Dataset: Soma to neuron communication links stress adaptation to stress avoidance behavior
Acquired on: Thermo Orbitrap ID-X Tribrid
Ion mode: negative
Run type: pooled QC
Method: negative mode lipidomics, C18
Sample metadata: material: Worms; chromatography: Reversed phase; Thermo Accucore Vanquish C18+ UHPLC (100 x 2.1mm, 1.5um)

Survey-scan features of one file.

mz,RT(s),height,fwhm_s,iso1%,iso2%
465.2233,216,1.7e5,8,-,-
361.1323,216,1.5e5,14,-,-
301.2380,216,1.4e5,6,-,-
483.4049,216,1.4e5,24,-,-
353.2694,216,1.3e5,35,-,-
706.4292,216,1.2e5,15,-,-
525.4157,216,1.2e5,52,-,-
399.3112,216,1.2e5,12,-,-
371.2798,216,1.2e5,38,-,-
343.2485,216,1.2e5,30,-,-
369.2642,216,1.1e5,59,-,-
277.1807,216,1.1e5,18,-,-
339.2537,216,1.0e5,43,-,-
301.1953,216,9.7e4,6,-,-
397.2955,216,9.7e4,61,-,-
418.2160,216,9.5e4,37,-,-
485.3476,216,9.4e4,21,-,-
445.2955,216,9.0e4,6,-,-
646.3722,216,8.8e4,15,-,-
423.3474,216,8.7e4,46,-,-
383.2074,216,8.3e4,18,-,-
539.3949,216,8.3e4,43,-,-
720.4088,216,8.2e4,8,-,-
718.4290,216,8.2e4,11,-,-
501.2701,216,8.0e4,87,-,-
541.3744,216,8.0e4,18,-,-
471.2596,216,7.9e4,110,-,-
300.1532,216,7.7e4,26,-,-
289.0928,216,7.2e4,102,-,-
537.4153,216,6.6e4,11,-,-
403.1605,216,6.4e4,143,-,-
527.3585,216,5.4e4,20,-,-
517.2287,216,4.8e4,14,-,-
530.1972,217,2.8e5,6,-,-
409.3319,217,2.1e5,21,-,-
569.1361,217,1.8e5,8,-,-
439.3788,217,1.7e5,43,-,-
948.5209,217,1.6e5,23,59,-
952.5529,217,1.4e5,9,-,-
385.2955,217,1.4e5,27,-,-
548.2965,217,1.4e5,6,-,-
567.4263,217,1.3e5,29,-,-
616.3615,217,1.3e5,27,-,-
467.3375,217,1.2e5,24,-,-
555.4264,217,1.2e5,32,-,-
509.3844,217,1.2e5,23,-,-
315.2176,217,1.2e5,15,-,-
439.3424,217,1.2e5,47,-,-
409.2953,217,1.2e5,35,-,-
523.4000,217,1.1e5,27,-,-
398.3353,217,1.0e5,20,-,-
491.2854,217,9.7e4,46,-,-
862.4705,217,9.7e4,14,-,-
568.4292,217,8.8e4,11,-,-
499.3276,217,8.7e4,15,-,-
499.3635,217,8.6e4,35,-,-
513.3792,217,8.1e4,44,-,-
481.3530,217,7.4e4,46,-,-
597.4370,217,7.4e4,40,-,-
900.5227,217,7.2e4,30,-,-
415.2696,217,6.8e4,56,-,-
397.2221,217,6.5e4,21,-,-
667.5152,217,6.2e4,18,-,-
459.2958,217,5.1e4,35,-,-
411.3475,219,3.8e5,30,-,-
295.2640,219,3.3e5,14,-,-
397.3318,219,1.9e5,38,-,-
325.2747,219,1.8e5,43,-,-
413.3267,219,1.8e5,32,40,-
383.3163,219,1.7e5,29,-,-
483.3687,219,1.5e5,30,-,-
583.4577,219,1.1e5,35,-,-
315.2539,219,1.0e5,38,-,-
581.4419,219,1.0e5,35,-,-
396.2176,219,1.0e5,11,-,-
493.3892,219,9.8e4,35,-,-
583.4212,219,9.7e4,26,-,-
387.2382,219,9.1e4,41,-,-
425.2904,219,8.3e4,46,-,-
625.4681,219,7.8e4,56,-,-
272.1219,219,6.0e4,146,-,-
816.4658,219,5.2e4,37,-,-
369.3006,220,3.4e5,41,-,-
311.2589,220,2.6e5,24,-,-
564.3438,220,2.5e5,8,-,-
748.4392,220,1.9e5,9,-,-
469.3895,220,1.9e5,30,-,-
451.3789,220,1.6e5,37,-,-
730.4291,220,1.6e5,18,-,-
960.5437,220,1.5e5,24,51,-
539.4315,220,1.2e5,58,-,-
846.4759,220,9.2e4,47,-,-
945.5520,220,5.7e4,23,-,-
367.2849,222,1.5e5,40,-,-
395.3163,222,1.3e5,40,-,-
926.5388,222,1.3e5,46,68,-
497.3845,222,1.3e5,34,-,-
604.3614,222,1.2e5,9,-,-
620.3564,222,1.0e5,15,-,-
950.5372,222,1.0e5,52,-,-
